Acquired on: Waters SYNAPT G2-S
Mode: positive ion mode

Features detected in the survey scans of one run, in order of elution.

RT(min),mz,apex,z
4.91,263.126,1.6e3,-
4.91,523.081,1.4e3,-
4.91,301.074,9.0e2,-
4.91,341.032,8.2e2,-
4.91,309.186,6.4e2,-
4.91,469.167,6.0e2,-
4.91,193.917,4.6e2,-
4.91,196.976,4.2e2,-
4.91,103.956,3.1e2,-
4.91,116.976,2.7e2,-
4.91,177.958,2.3e2,-
4.99,283.086,2.6e3,-
4.99,451.181,1.4e3,-
4.99,467.188,1.2e3,-
4.99,209.940,9.6e2,-
4.99,341.121,6.9e2,-
4.99,394.037,4.3e2,-
4.99,300.123,3.5e2,-
4.99,251.905,2.6e2,-
5.05,268.911,3.1e3,-
5.05,263.090,2.4e3,-
5.05,167.918,1.8e3,-
5.05,114.972,8.9e2,-
5.05,271.205,8.6e2,-
5.05,144.993,6.8e2,-
5.05,179.918,4.7e2,-
5.05,455.228,3.8e2,-
5.05,116.951,2.9e2,-
5.05,357.843,2.5e2,-
5.13,429.172,3.2e3,-
5.13,217.159,2.3e3,-
5.13,112.956,1.6e3,-
5.13,236.939,1.5e3,-
5.13,117.935,1.1e3,-
5.13,181.933,9.9e2,-
5.13,131.951,6.8e2,-
5.13,214.917,3.8e2,-
5.19,245.895,1.9e3,-
5.19,126.972,1.6e3,-
5.19,151.923,1.3e3,-
5.19,250.900,1.2e3,-
5.19,142.967,1.1e3,-
5.19,309.937,7.0e2,-
5.19,222.959,4.3e2,-
5.19,270.907,3.9e2,-
5.19,227.884,3.6e2,-
5.26,337.074,2.1e3,-
5.26,208.944,1.4e3,-
5.26,107.049,1.0e3,-
5.26,301.078,9.7e2,-
5.26,269.914,6.6e2,-
5.26,286.921,5.9e2,-
5.26,223.907,4.6e2,-
5.32,175.076,3.2e3,-
5.32,254.024,2.7e3,-
5.32,425.141,2.6e3,-
5.32,345.181,2.1e3,-
5.32,239.060,2.0e3,-
5.32,153.023,1.2e3,-
5.32,210.035,9.7e2,-
5.32,288.216,6.6e2,-
5.32,168.102,5.9e2,-
5.32,169.102,5.2e2,-
5.32,257.032,4.7e2,-
5.32,319.150,4.5e2,-
5.32,115.040,4.1e2,-
5.32,177.090,3.9e2,-
5.32,289.142,3.8e2,-
5.32,192.023,3.3e2,-
5.32,215.016,3.0e2,-
5.38,245.077,9.9e2,-
5.38,159.957,7.3e2,-
5.38,191.932,3.8e2,-
5.38,196.097,3.0e2,-
5.38,143.959,2.4e2,-
5.38,112.967,2.4e2,-
5.46,401.178,2.4e3,-
5.46,407.131,2.2e3,1
5.46,125.987,1.3e3,-
5.46,203.066,1.1e3,-
5.46,166.008,8.3e2,-
5.46,141.959,8.3e2,-
5.46,225.147,6.2e2,-
5.46,410.150,4.4e2,-
5.52,231.136,1.8e3,-
5.52,461.139,9.0e2,-
5.52,209.929,7.5e2,-
5.52,145.105,6.9e2,-
5.52,189.164,3.1e2,-
5.52,139.008,2.9e2,-
5.60,345.187,2.8e3,1
5.60,329.139,1.1e3,-
5.60,332.002,5.2e2,-
5.60,221.078,4.3e2,-
5.65,453.170,1.7e3,-
5.65,167.070,9.9e2,-
5.65,373.150,6.9e2,-
5.65,373.144,5.6e2,-
5.65,196.912,5.4e2,-
5.73,415.156,8.0e2,-
5.79,221.116,1.5e3,-
5.79,289.103,1.4e3,-
5.79,367.174,8.5e2,-
5.79,327.168,7.0e2,-
5.79,414.269,7.0e2,-
5.79,117.960,5.9e2,-
5.85,387.198,1.3e3,-
5.85,437.141,1.3e3,-
5.93,440.167,2.7e3,-
5.93,309.132,2.2e3,-
5.93,265.107,2.1e3,-
5.93,211.132,1.4e3,-
5.93,433.148,1.3e3,-
5.93,449.140,1.1e3,-
5.99,245.117,3.2e3,-
5.99,427.157,2.8e3,-
5.99,219.138,2.6e3,-
5.99,173.133,2.5e3,-
5.99,137.096,2.1e3,-
5.99,217.122,1.9e3,-
5.99,214.986,1.0e3,-
6.07,401.178,3.2e3,-
6.07,561.229,3.2e3,-
6.07,345.206,2.4e3,-
6.07,377.194,2.0e3,-
6.07,324.182,1.4e3,-
6.07,395.205,1.0e3,-
6.13,551.282,2.7e3,-
6.13,135.081,2.1e3,-
6.13,121.065,1.9e3,-
6.13,203.071,1.8e3,-
6.13,254.199,1.5e3,-
6.13,235.094,1.4e3,-
6.13,165.071,1.3e3,-
6.13,161.060,1.3e3,-
6.13,499.216,1.2e3,-
6.13,379.174,1.2e3,-
6.13,311.182,1.1e3,-
6.13,183.117,1.0e3,-
6.21,311.147,2.7e3,-
6.21,429.174,2.6e3,-
6.21,105.070,2.6e3,-
6.21,527.245,2.4e3,-
6.21,309.167,2.0e3,-
6.21,233.154,1.9e3,-
6.21,301.181,1.5e3,-
6.21,143.086,1.3e3,-
6.27,107.086,3.2e3,-
6.27,335.222,3.1e3,-
6.27,159.117,3.1e3,-
6.27,167.107,2.8e3,-
6.27,195.138,2.8e3,-
6.27,261.148,2.8e3,-
6.27,225.183,2.1e3,-
6.27,433.143,1.8e3,-
6.27,305.136,1.7e3,-
6.27,157.102,1.6e3,-
6.27,363.105,1.5e3,-
6.27,421.183,1.1e3,-
6.27,523.213,8.9e2,-
6.27,243.138,8.8e2,-
6.33,239.163,3.0e3,-
6.33,221.154,2.7e3,-
6.33,201.164,2.4e3,-
6.33,232.997,2.2e3,-
6.33,325.200,2.2e3,-
6.33,263.164,2.1e3,-
6.33,203.144,2.0e3,-
6.33,363.215,1.9e3,-
6.33,382.258,1.8e3,-
6.33,129.069,1.7e3,-
6.33,259.133,1.4e3,-
6.33,207.138,1.4e3,-
6.33,423.198,1.4e3,-
6.33,191.143,1.3e3,-
6.42,237.148,3.2e3,-
6.42,172.976,3.2e3,-
6.42,451.158,1.8e3,-
6.42,169.123,1.4e3,-
6.42,189.128,1.4e3,-
6.48,481.204,3.1e3,-
6.48,409.184,3.0e3,-
6.48,307.152,3.0e3,-
6.48,563.282,2.9e3,-
6.48,305.173,2.9e3,-
6.48,229.159,2.8e3,-
6.48,130.050,2.8e3,-
6.48,247.170,2.7e3,-
6.48,322.201,2.6e3,-
6.48,163.112,2.5e3,-
6.48,363.179,2.5e3,-
6.48,397.184,2.5e3,-
6.48,395.240,2.3e3,-
6.48,335.185,2.1e3,-
6.48,273.185,1.8e3,-
6.48,365.195,1.8e3,-
6.48,205.122,1.7e3,-
6.48,323.147,1.6e3,-
6.48,173.097,1.5e3,-
6.48,351.214,1.4e3,-
6.48,425.214,1.4e3,-
6.48,177.164,1.4e3,-
6.48,411.235,1.3e3,-
6.48,211.149,1.3e3,-
6.48,367.173,1.3e3,-
6.48,351.179,1.2e3,-
6.48,231.174,1.0e3,-
6.48,169.102,9.7e2,-
6.48,393.188,8.4e2,-
6.56,511.252,3.2e3,-
6.56,137.060,2.8e3,-
6.56,429.209,2.7e3,-
6.56,427.194,2.2e3,-
6.56,177.128,2.2e3,-
6.56,109.101,2.0e3,-
6.56,531.222,1.9e3,-
6.56,305.189,1.6e3,-
6.56,185.133,1.6e3,-
6.56,171.117,1.4e3,-
6.56,337.162,1.3e3,-
6.56,152.063,1.3e3,-
6.56,333.168,1.2e3,-
6.56,315.196,7.6e2,-
6.62,249.149,2.8e3,-
6.62,553.260,2.6e3,-
6.62,667.364,2.5e3,-
6.62,339.178,2.1e3,-
6.62,319.152,1.6e3,-
6.62,433.182,1.3e3,-
6.62,259.170,9.1e2,-
6.62,215.143,8.9e2,-
6.62,337.200,8.0e2,-
6.70,483.219,3.1e3,-
6.70,207.175,2.4e3,-
6.70,307.189,2.4e3,-
6.70,407.204,1.6e3,-
6.70,261.184,1.2e3,-
6.70,345.171,9.7e2,-
6.70,293.211,9.6e2,-
6.76,217.159,3.2e3,-
6.76,443.188,2.4e3,-
6.76,193.123,2.2e3,-
6.76,175.112,2.1e3,-
6.76,463.193,1.7e3,-
6.76,347.184,1.4e3,-
6.76,302.141,1.2e3,-
6.76,271.170,1.0e3,-
6.76,359.184,9.9e2,-
6.76,521.270,9.4e2,-
6.76,537.264,9.2e2,-
6.76,166.085,8.8e2,-
6.82,215.105,3.2e3,-
6.82,137.133,2.5e3,-
6.82,393.224,2.3e3,-
6.82,319.189,2.3e3,-
6.82,175.148,2.3e3,-
6.82,275.200,2.3e3,-
6.82,495.220,2.1e3,-
6.82,249.185,1.5e3,-
6.82,321.206,1.2e3,-
6.82,338.256,1.0e3,-
6.90,265.179,3.2e3,-
6.90,189.164,3.1e3,-
6.90,487.229,2.8e3,-
6.90,443.223,2.6e3,-
6.90,149.133,2.4e3,-
6.90,377.229,1.6e3,-
6.90,409.219,1.5e3,-
6.90,391.208,1.3e3,-
6.90,375.215,9.8e2,-
6.96,651.369,1.9e3,-
6.96,344.189,1.8e3,-
6.96,399.323,1.1e3,-
7.04,141.019,1.3e3,-
7.10,163.149,2.8e3,-
7.10,479.273,1.5e3,-
7.10,523.289,6.5e2,-
7.18,631.344,1.9e3,-
7.18,467.223,1.4e3,-
7.18,308.207,7.0e2,-
7.18,179.065,5.7e2,-
7.24,199.148,3.2e3,-
7.24,141.070,2.4e3,-
7.24,215.180,1.9e3,-
7.24,414.269,1.0e3,-
7.24,279.232,1.0e3,-
7.24,211.149,9.6e2,-
7.24,455.260,4.3e2,-
7.30,459.195,1.1e3,-
7.30,533.311,8.0e2,-
7.30,495.257,6.6e2,-
7.30,383.202,5.0e2,-
7.30,143.959,4.7e2,-
7.30,181.072,4.0e2,-
7.38,271.188,2.2e3,-
7.38,144.993,4.2e2,-
7.38,371.153,3.5e2,-
7.38,141.960,2.8e2,-
7.43,419.204,2.9e3,-
7.43,479.273,2.9e3,-
7.43,303.160,2.2e3,-
7.43,519.255,1.0e3,-
7.43,191.143,5.6e2,-
7.43,289.216,3.7e2,-
7.43,156.891,3.1e2,-
7.51,385.219,1.6e3,-
7.51,407.202,1.2e3,-
7.51,149.024,9.4e2,-
7.51,399.324,7.2e2,-
7.51,464.280,6.3e2,-
7.51,317.119,3.4e2,-
7.51,142.986,3.0e2,-
7.51,130.051,2.9e2,-
7.51,175.112,2.8e2,-
7.51,101.964,2.3e2,-
7.57,493.277,2.8e3,1
7.57,228.269,1.9e3,-
7.57,537.302,1.6e3,1
7.57,443.199,6.5e2,-
7.57,421.184,5.9e2,-
7.57,302.233,2.8e2,-
7.65,357.166,5.9e2,-
7.65,141.071,2.1e2,-
7.65,361.235,1.9e2,-
7.71,350.254,2.3e3,-
7.71,317.174,2.0e3,-
7.71,286.310,1.3e3,-
7.71,447.235,8.8e2,-
7.71,288.924,2.5e2,-
7.71,125.971,2.0e2,-
7.76,219.173,8.4e2,-
7.76,367.208,5.0e2,-
7.76,133.975,3.0e2,-
7.76,315.179,2.6e2,-
7.76,243.886,2.0e2,-
7.76,230.145,1.9e2,-
7.84,437.193,2.8e3,-
7.84,371.162,9.3e2,-
7.84,143.981,3.8e2,-
7.84,137.966,2.7e2,-
7.84,275.165,2.0e2,-
7.90,117.960,9.6e2,-
7.90,327.193,3.2e2,-
7.90,221.163,2.4e2,-
7.98,285.204,3.0e3,-
7.98,329.230,1.4e3,-
7.98,149.060,1.2e3,-
7.98,305.211,5.3e2,-
7.98,112.968,5.2e2,-
7.98,381.225,4.8e2,-
7.98,114.068,4.2e2,-
7.98,337.200,2.5e2,-
7.98,280.102,1.5e2,-
8.04,345.203,1.3e3,-
8.04,174.128,1.0e3,-
8.04,471.234,8.1e2,-
8.04,245.151,7.4e2,-
8.04,338.238,4.8e2,-
8.04,103.956,4.5e2,-
8.04,174.090,3.7e2,-
8.04,314.234,1.7e2,-
8.11,145.955,2.8e2,-
8.11,319.190,2.6e2,-
8.11,283.227,2.4e2,-
8.17,332.331,2.4e3,1
8.17,375.214,1.9e3,-
8.17,103.076,8.0e2,-
8.17,275.161,3.9e2,-
8.17,152.023,2.4e2,-
8.17,187.097,2.1e2,-
8.17,328.357,1.9e2,-
8.17,114.092,1.7e2,-
8.23,115.965,2.3e3,-
8.23,367.245,1.6e3,-
8.23,351.214,7.3e2,-
8.23,118.968,1.5e2,-
8.31,271.188,1.5e3,-
8.31,436.344,1.1e3,-
8.31,249.184,8.3e2,-
8.31,402.357,7.7e2,-
8.31,200.202,5.7e2,-
8.31,325.198,5.7e2,-
8.36,304.300,1.1e3,-
8.36,315.192,4.8e2,-
8.36,321.203,3.9e2,-
8.36,140.994,3.8e2,-
8.36,101.958,2.5e2,-
8.44,102.955,4.5e2,-
8.44,167.987,3.2e2,-
8.44,128.958,2.4e2,-
8.50,489.339,1.6e3,-
8.50,263.198,1.6e3,-
8.50,401.286,1.3e3,-
8.50,445.313,1.1e3,-
8.50,235.168,9.9e2,-
8.50,101.966,3.1e2,-
8.50,135.970,2.1e2,-
8.58,100.957,2.3e3,-
8.58,385.177,2.1e3,1
8.58,141.984,1.8e3,-
